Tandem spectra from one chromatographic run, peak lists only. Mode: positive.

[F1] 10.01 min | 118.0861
[118.0845,100]
[115.9569,8]
[94.9505,11]
[90.0468,9]
[76.9273,5]

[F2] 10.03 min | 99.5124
[99.5119,60]
[97.5224,27]
[97.5081,31]
[97.0096,100]
[96.0106,50]
[90.5058,30]
[76.9329,13]

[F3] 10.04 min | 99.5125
[98.0076,36]
[97.0063,100]
[96.0049,68]
[88.0087,35]
[87.9912,20]
[87.0037,60]
[78.9994,31]

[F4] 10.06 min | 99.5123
[97.0096,100]
[96.0097,20]
[91.0035,5]
[90.9492,11]
[88.0869,10]
[88.0228,21]
[88.0068,14]
[87.0011,8]

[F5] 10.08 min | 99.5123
[98.0072,13]
[97.0096,100]
[90.9488,10]
[88.0041,28]
[86.9924,12]

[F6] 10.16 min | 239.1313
[239.1310,100]
[233.9382,8]
[225.1410,15]
[224.1079,13]
[211.1429,8]
[208.1212,9]
[202.0944,8]
[197.9209,8]
[172.0637,9]
[81.0736,10]

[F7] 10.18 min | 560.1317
[560.1306,100]
[375.0938,5]
[374.1006,8]
[373.0918,5]
[372.1033,4]
[358.0729,3]
[357.0582,3]
[227.0399,6]
[225.0575,9]
[223.0623,4]

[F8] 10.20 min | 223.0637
[223.0644,100]
[211.9967,57]
[211.0078,50]
[201.9675,63]
[200.9716,78]
[177.9570,89]
[177.0412,54]
[155.9764,70]
[149.0884,52]
[101.0965,57]

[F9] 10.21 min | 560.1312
[560.1331,100]
[375.1067,4]
[374.0975,11]
[373.1032,4]
[372.1002,6]
[358.0677,5]
[357.0755,3]
[301.0585,5]
[225.0535,4]
[223.0602,7]

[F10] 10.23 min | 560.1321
[560.1290,100]
[474.9871,7]
[374.1053,9]
[285.0190,8]
[227.0337,12]
[225.0659,9]
[225.0378,9]
[220.8753,7]
[215.1572,8]
[165.0171,9]

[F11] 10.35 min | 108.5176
[106.0164,100]
[98.0154,46]
[97.0080,37]
[96.0025,58]

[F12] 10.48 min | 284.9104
[283.2827,40]
[279.9079,57]
[262.8911,40]
[261.8929,100]
[259.8969,24]
[251.9117,51]
[233.8999,56]
[210.8779,29]
[192.8732,26]
[174.8965,39]

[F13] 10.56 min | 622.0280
[622.0280,49]
[540.0044,3]
[415.9781,4]
[311.3118,20]
[310.3100,100]
[310.2533,3]
[293.2852,6]
[275.2746,3]
[149.1280,3]
[85.1004,3]

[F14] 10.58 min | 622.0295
[622.0270,100]
[619.3618,4]
[558.0133,5]
[331.9489,4]
[311.3127,16]
[310.3081,67]
[310.2385,9]
[293.2890,7]
[285.9494,5]
[275.2704,6]

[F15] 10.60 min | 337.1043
[337.1051,100]
[334.8559,6]
[310.8507,5]
[298.3096,5]
[295.8582,6]
[279.2793,6]
[211.0960,8]
[201.8671,6]
[196.0733,7]
[100.0736,7]

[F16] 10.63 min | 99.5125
[98.0070,31]
[97.0099,100]
[89.0010,11]
[88.0247,13]
[88.0043,27]
[87.9854,16]
[87.0847,8]
[87.0033,31]
[86.9109,13]

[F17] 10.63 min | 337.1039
[337.1058,100]
[335.2045,15]
[326.3980,20]
[290.8608,15]
[250.8799,13]
[231.8806,18]
[162.9083,28]
[133.0650,17]
[123.1178,28]
[114.0917,26]

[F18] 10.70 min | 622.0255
[622.0292,100]
[559.8868,4]
[558.0231,5]
[537.6497,4]
[477.9872,9]
[341.1645,4]
[291.9533,4]
[243.9438,6]
[195.0221,3]
[117.1028,4]

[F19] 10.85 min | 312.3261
[312.3290,100]
[310.3256,18]
[310.3092,19]
[310.2753,11]
[287.9812,10]
[250.8482,10]
[242.2842,9]
[149.0532,26]
[111.1137,10]
[86.1053,10]

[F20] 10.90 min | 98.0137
[88.0241,69]
[88.0025,100]

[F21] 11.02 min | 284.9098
[283.2720,45]
[281.8959,87]
[280.9079,34]
[279.9033,59]
[262.8852,32]
[261.8957,100]
[253.9023,59]
[243.8839,43]
[116.9710,37]
[85.1007,45]

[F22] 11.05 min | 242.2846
[242.2839,100]
[238.8725,12]
[220.9050,13]
[217.8593,10]
[217.8215,17]
[203.8838,11]
[190.0562,13]
[189.0532,13]
[184.0758,9]
[175.0956,15]

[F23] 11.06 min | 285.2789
[285.2747,91]
[279.9110,76]
[263.8901,51]
[262.8953,42]
[262.1429,42]
[261.8949,74]
[242.7817,47]
[238.8790,45]
[233.8981,100]
[210.8789,99]

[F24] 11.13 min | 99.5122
[98.0076,34]
[97.0099,100]
[88.0037,40]
[84.9478,15]

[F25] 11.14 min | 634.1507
[634.1499,100]
[374.0967,10]
[373.1002,14]
[372.1026,9]
[358.0664,7]
[357.0665,10]
[301.0652,8]
[225.0521,7]
[224.0634,6]
[223.0629,9]

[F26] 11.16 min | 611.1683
[445.1255,14]
[372.1016,26]
[371.1010,100]
[356.0690,18]
[355.0716,51]
[299.0624,25]
[285.0067,29]
[225.0437,25]
[223.0649,44]
[167.0585,20]

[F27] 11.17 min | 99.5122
[97.0101,100]
[92.9463,7]
[88.9997,16]
[78.9977,12]
[74.9375,10]

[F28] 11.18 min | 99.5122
[98.0050,46]
[97.0090,100]
[96.8735,15]
[92.9474,21]
[88.0042,16]
[74.9358,17]

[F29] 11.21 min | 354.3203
[354.3233,100]
[352.3611,27]
[331.2987,42]
[313.3388,17]
[312.3276,56]
[297.1823,19]
[285.8453,13]
[245.1585,13]
[147.0416,15]
[117.0731,15]

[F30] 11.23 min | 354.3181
[354.3221,11]
[352.3626,9]
[351.8356,7]
[332.3054,9]
[331.2975,28]
[320.8942,7]
[313.3287,18]
[312.3271,100]
[117.0749,12]
[99.0617,6]

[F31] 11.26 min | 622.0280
[622.0269,100]
[540.0070,7]
[476.0035,5]
[455.9888,13]
[393.9790,7]
[351.9644,7]
[329.9494,7]
[313.3283,6]
[312.3281,31]
[247.9364,7]

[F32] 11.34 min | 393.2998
[393.2942,100]
[379.3199,9]
[358.7115,10]
[337.1033,8]
[329.8827,9]
[266.0443,12]
[198.0164,9]
[188.0186,8]
[165.1233,8]
[155.0195,11]

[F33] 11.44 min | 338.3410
[338.3448,100]
[293.8360,15]
[264.8423,16]
[226.2069,14]
[203.8999,15]
[192.9663,13]
[167.1488,14]
[123.1135,13]
[95.0869,19]
[81.0712,12]

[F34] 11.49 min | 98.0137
[98.0131,100]
[88.0038,57]
[87.0021,24]

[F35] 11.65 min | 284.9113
[283.2673,33]
[281.9023,37]
[280.9097,33]
[279.9077,62]
[261.8933,100]
[256.9069,31]
[251.9086,28]
[244.8915,32]
[238.8788,37]
[228.8949,89]

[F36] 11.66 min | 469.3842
[469.3849,100]
[467.5409,12]
[467.3558,3]
[466.5343,19]
[466.4981,5]
[446.6746,3]
[445.1635,3]
[230.8733,3]
[205.8164,3]
[162.9118,3]

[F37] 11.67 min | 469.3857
[469.3878,100]
[467.5371,24]
[466.5327,25]
[466.4816,5]
[447.3493,5]
[430.7578,5]
[423.1161,5]
[352.8123,5]
[284.8045,6]
[140.0798,6]

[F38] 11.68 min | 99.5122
[99.5095,39]
[98.0066,17]
[97.0085,100]
[88.5035,18]

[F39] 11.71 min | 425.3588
[425.3574,100]
[367.7440,6]
[363.8337,6]
[361.8379,7]
[350.9510,7]
[341.2649,6]
[283.0570,7]
[277.8935,8]
[90.9767,10]
[80.9482,9]

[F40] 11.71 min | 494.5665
[494.5673,100]
[480.5034,5]
[431.6682,5]
[362.8198,5]
[242.2873,6]
[171.0123,5]
[162.9032,5]
[158.9687,5]
[111.1184,6]
[90.9769,6]

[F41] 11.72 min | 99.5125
[97.0098,100]
[88.0251,15]
[88.0050,9]

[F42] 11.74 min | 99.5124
[98.0069,17]
[97.0097,100]
[89.0032,11]
[88.0063,25]
[74.9383,8]

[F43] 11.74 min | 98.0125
[88.0051,100]

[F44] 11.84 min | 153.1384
[153.1376,100]
[146.0081,14]
[133.9284,6]
[124.0942,18]
[111.0710,9]
[86.9486,8]

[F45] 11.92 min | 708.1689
[708.1691,100]
[706.1490,7]
[448.1294,6]
[447.1180,9]
[373.1021,19]
[357.0637,10]
[356.0672,8]
[300.0690,9]
[299.0542,11]
[225.0421,14]

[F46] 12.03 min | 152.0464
[152.0480,100]
[135.9138,7]
[133.9240,14]
[124.1123,12]
[124.0817,7]
[111.0522,12]
[111.0219,41]

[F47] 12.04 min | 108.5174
[108.5180,100]
[106.0175,39]
[99.5140,27]
[98.5107,11]
[98.3809,11]
[98.0103,18]
[96.5160,31]
[95.5096,25]

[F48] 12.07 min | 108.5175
[108.5157,100]
[106.0135,12]
[98.5122,17]
[98.0119,51]
[86.5035,35]

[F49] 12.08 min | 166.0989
[166.1008,100]
[149.0624,8]
[142.9643,5]
[134.0874,8]
[130.9597,13]
[126.1013,20]
[124.0870,30]
[121.9634,13]
[107.0490,11]

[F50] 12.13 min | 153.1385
[153.1380,100]
[124.0884,7]
[115.9642,8]
[109.0675,10]

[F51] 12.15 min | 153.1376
[153.1378,100]
[136.0539,5]
[124.0888,2]
[110.0673,13]
[107.0607,4]

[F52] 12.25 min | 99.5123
[97.0099,100]
[92.9440,7]
[89.0028,16]
[88.0047,11]
[83.9977,15]
[82.0639,11]

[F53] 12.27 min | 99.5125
[97.9976,22]
[97.0091,100]
[96.9882,18]
[94.9454,18]
[88.0042,31]
[78.9999,32]
[74.9370,16]

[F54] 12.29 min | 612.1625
[373.0785,28]
[356.0719,37]
[355.0679,99]
[300.0647,36]
[299.0628,76]
[297.0812,51]
[285.0111,20]
[281.0514,30]
[225.0436,100]
[223.0635,78]

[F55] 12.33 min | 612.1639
[595.1367,13]
[371.1012,14]
[355.0659,59]
[301.0649,14]
[300.0644,23]
[299.0609,100]
[297.0810,54]
[226.0525,13]
[225.0426,84]
[223.0615,47]

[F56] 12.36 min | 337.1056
[337.1076,100]
[282.2733,5]
[277.1371,8]
[275.0455,6]
[235.0865,5]
[208.9010,6]
[170.1502,7]
[163.1405,10]
[128.1058,7]
[83.0837,5]

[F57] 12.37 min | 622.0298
[622.0272,100]
[620.1055,8]
[619.7523,13]
[540.0079,10]
[455.9874,6]
[423.3409,6]
[348.9208,5]
[290.8277,7]
[190.9050,8]
[175.0344,5]

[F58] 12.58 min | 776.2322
[776.2412,30]
[445.1226,39]
[372.1002,31]
[371.1004,100]
[359.0285,40]
[355.0692,76]
[299.0601,33]
[297.0820,26]
[225.0421,23]
[223.0648,31]

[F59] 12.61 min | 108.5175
[100.0848,52]
[98.9520,52]
[98.0150,100]
[96.0542,27]
[80.9313,23]

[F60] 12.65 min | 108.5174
[98.0124,100]

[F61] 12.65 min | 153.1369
[153.1399,100]
[134.0712,8]
[133.9794,12]
[125.1096,8]
[124.0858,6]
[112.0895,7]
[110.0722,7]
[97.0660,8]

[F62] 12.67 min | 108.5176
[106.0142,100]
[98.0866,62]
[97.9491,40]
[78.9880,63]

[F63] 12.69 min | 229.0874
[229.0892,100]
[213.0987,10]
[205.0488,11]
[186.9906,10]
[184.8908,14]
[181.9726,9]
[175.0391,15]
[173.0571,16]
[161.0937,10]
[159.0456,17]

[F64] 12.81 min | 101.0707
[101.0711,100]
[98.0069,19]

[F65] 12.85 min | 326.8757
[279.9016,78]
[263.8962,34]
[262.8974,38]
[261.8957,100]
[251.9064,35]
[243.8872,28]
[238.8794,25]
[228.8979,25]
[158.9670,33]
[90.9771,52]

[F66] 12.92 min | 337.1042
[337.1035,100]
[334.8109,3]
[275.9640,4]
[252.8794,3]
[184.8819,3]
[167.8978,3]
[137.0952,3]
[132.9874,3]
[100.0748,3]
[99.1176,4]

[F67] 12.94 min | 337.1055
[337.1069,100]
[278.2910,7]
[228.0815,6]
[205.0915,9]
[188.9071,5]
[155.0829,5]
[151.0987,5]
[131.0665,6]
[90.9786,5]
[86.0640,6]

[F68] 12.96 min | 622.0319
[622.0299,100]
[620.3654,9]
[619.4294,12]
[619.3492,15]
[419.2888,9]
[289.9455,15]
[287.1751,10]
[284.8146,18]
[244.9261,10]
[190.9055,20]

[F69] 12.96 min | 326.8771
[286.9001,19]
[284.9109,38]
[281.9004,30]
[279.9035,25]
[265.9036,21]
[261.8931,100]
[251.9097,18]
[238.8777,23]
[233.8904,21]
[158.9636,76]

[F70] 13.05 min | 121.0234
[117.9465,71]
[105.9953,86]
[80.9477,100]
[78.9320,89]

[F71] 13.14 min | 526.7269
[524.5656,29]
[523.9184,15]
[482.9677,15]
[309.1313,15]
[267.2766,15]
[208.9067,13]
[191.9057,20]
[190.9008,100]
[184.8863,16]
[153.0976,14]

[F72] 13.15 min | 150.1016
[124.0822,61]
[120.0780,43]
[118.9740,59]
[117.0861,43]
[110.0675,100]
[109.0747,24]
[91.0555,59]
[82.9450,37]
[80.9461,89]

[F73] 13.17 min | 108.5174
[108.5174,100]
[99.5134,47]
[98.9509,39]
[98.7197,47]

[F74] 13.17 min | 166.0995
[166.0972,100]
[148.0841,17]
[138.0667,6]
[125.0863,9]
[125.0711,11]
[124.0862,32]
[123.9643,6]
[110.0616,9]
[97.0757,9]
[83.0595,6]

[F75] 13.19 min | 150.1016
[150.1003,100]
[135.0593,13]
[134.0685,8]
[133.0519,8]
[123.0940,8]
[121.0722,12]
[110.0952,8]
[107.9662,9]
[82.9343,4]

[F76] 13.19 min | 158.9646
[158.9641,8]
[140.1449,10]
[135.9749,8]
[90.9752,100]
[88.0491,7]
[86.0372,9]

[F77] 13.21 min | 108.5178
[100.0142,66]
[97.0079,100]

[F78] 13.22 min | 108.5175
[94.9002,100]

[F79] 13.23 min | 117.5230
[115.9613,55]
[102.8600,61]
[99.0555,100]
[94.9437,85]
[85.0346,61]

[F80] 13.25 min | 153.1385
[153.1401,100]
[135.0952,4]
[125.0913,7]
[111.0781,5]
[110.0649,2]
[85.9960,4]
[84.0444,7]

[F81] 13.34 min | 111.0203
[109.0228,27]
[106.0150,71]
[100.0113,21]
[98.0063,16]
[97.0102,100]
[92.0046,6]
[91.0055,6]
[88.0043,32]
[83.0601,5]
[82.9332,8]

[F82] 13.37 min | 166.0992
[166.0990,100]
[157.9769,9]
[149.1065,6]
[148.0869,23]
[137.0829,6]
[126.0856,10]
[125.0884,6]
[124.0867,87]
[107.0611,14]
[85.0764,5]

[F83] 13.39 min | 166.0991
[166.0992,100]
[148.0839,6]
[140.0854,3]
[137.1105,6]
[126.0672,7]
[125.0768,16]
[124.0850,20]
[122.0817,4]
[119.9768,4]
[80.9468,3]

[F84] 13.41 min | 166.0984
[166.0991,100]
[153.9922,5]
[150.0626,6]
[149.0697,5]
[125.1038,5]
[125.0809,14]
[124.0859,34]
[123.0947,5]
[109.0774,6]
[108.0794,4]

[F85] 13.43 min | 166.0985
[166.1002,100]
[148.0828,10]
[139.0831,7]
[137.1060,7]
[126.0799,17]
[125.0765,14]
[124.0887,27]
[124.0686,8]
[123.9842,7]
[80.9513,6]

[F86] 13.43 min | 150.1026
[150.0999,100]
[135.0554,25]
[133.0738,16]
[124.0735,20]
[110.0854,19]
[110.0675,16]
[108.0667,18]
[82.9447,16]
[80.9488,19]
[75.9604,20]

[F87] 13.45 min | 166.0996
[166.0984,100]
[149.0826,5]
[133.9726,5]
[125.0858,13]
[124.0861,43]
[123.0734,5]
[122.0843,7]
[108.0058,5]
[83.0595,5]
[80.9462,5]

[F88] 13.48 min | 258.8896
[257.1874,10]
[257.1371,20]
[243.1538,16]
[225.1585,11]
[218.1063,11]
[191.9085,11]
[176.0959,11]
[148.0531,10]
[90.9757,100]
[80.9439,13]

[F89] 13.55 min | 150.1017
[150.1003,100]
[137.0930,23]
[124.0859,13]
[123.9736,7]
[110.0886,12]
[109.0776,15]
[90.9750,8]
[81.0453,11]
[80.9467,21]

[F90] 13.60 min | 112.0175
[110.0151,26]
[109.0198,69]
[107.0127,45]
[106.0147,100]
[101.0129,14]
[100.0116,25]
[98.0082,33]
[97.0097,93]
[89.0005,25]
[88.0060,17]

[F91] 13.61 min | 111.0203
[109.0153,23]
[108.9980,13]
[107.0107,21]
[106.0141,50]
[100.0124,18]
[98.0081,15]
[97.0094,100]
[88.9978,11]
[88.0049,10]
[83.9971,8]

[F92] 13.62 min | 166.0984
[166.0995,100]
[162.8749,6]
[149.0845,5]
[126.1031,4]
[125.0811,16]
[124.1097,4]
[124.0887,19]
[124.0690,6]
[121.0739,4]
[80.9449,5]

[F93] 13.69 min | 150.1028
[135.0680,44]
[133.0758,59]
[124.0885,49]
[121.9594,49]
[111.0585,100]
[110.0837,90]
[82.0620,78]
[80.9470,93]

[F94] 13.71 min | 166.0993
[166.0982,100]
[160.9809,8]
[154.0919,9]
[150.1387,7]
[149.1025,9]
[149.0773,22]
[148.0868,16]
[125.0837,15]
[124.0875,34]
[80.9464,11]

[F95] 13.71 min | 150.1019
[150.0986,100]
[134.0953,9]
[134.0785,10]
[132.0565,9]
[119.0656,6]
[110.0759,8]
[109.0792,17]
[80.9482,18]

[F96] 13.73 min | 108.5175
[98.9531,100]

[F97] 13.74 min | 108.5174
[98.0083,81]
[80.9403,100]

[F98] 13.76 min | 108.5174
[98.9497,59]
[98.0140,59]
[97.0093,46]
[93.0468,62]
[86.0120,100]
[80.9398,62]

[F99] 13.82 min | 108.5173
[80.9399,100]

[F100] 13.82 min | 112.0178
[110.0102,19]
[109.0176,55]
[107.0117,52]
[106.0139,89]
[100.0142,37]
[98.0106,16]
[97.0098,100]
[89.0017,34]
[88.0058,29]
[82.9349,17]

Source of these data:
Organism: Citrus sinensis
Instrument: maXis 4G
Preparation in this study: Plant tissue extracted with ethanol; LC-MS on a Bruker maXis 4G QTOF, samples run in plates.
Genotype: rootstock: 897 (Cleo x Flying Dragon Trifoliate)
Hlb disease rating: 1
Health: Non-Survivor
Strain: Ruby Red
Material: Roots
Project: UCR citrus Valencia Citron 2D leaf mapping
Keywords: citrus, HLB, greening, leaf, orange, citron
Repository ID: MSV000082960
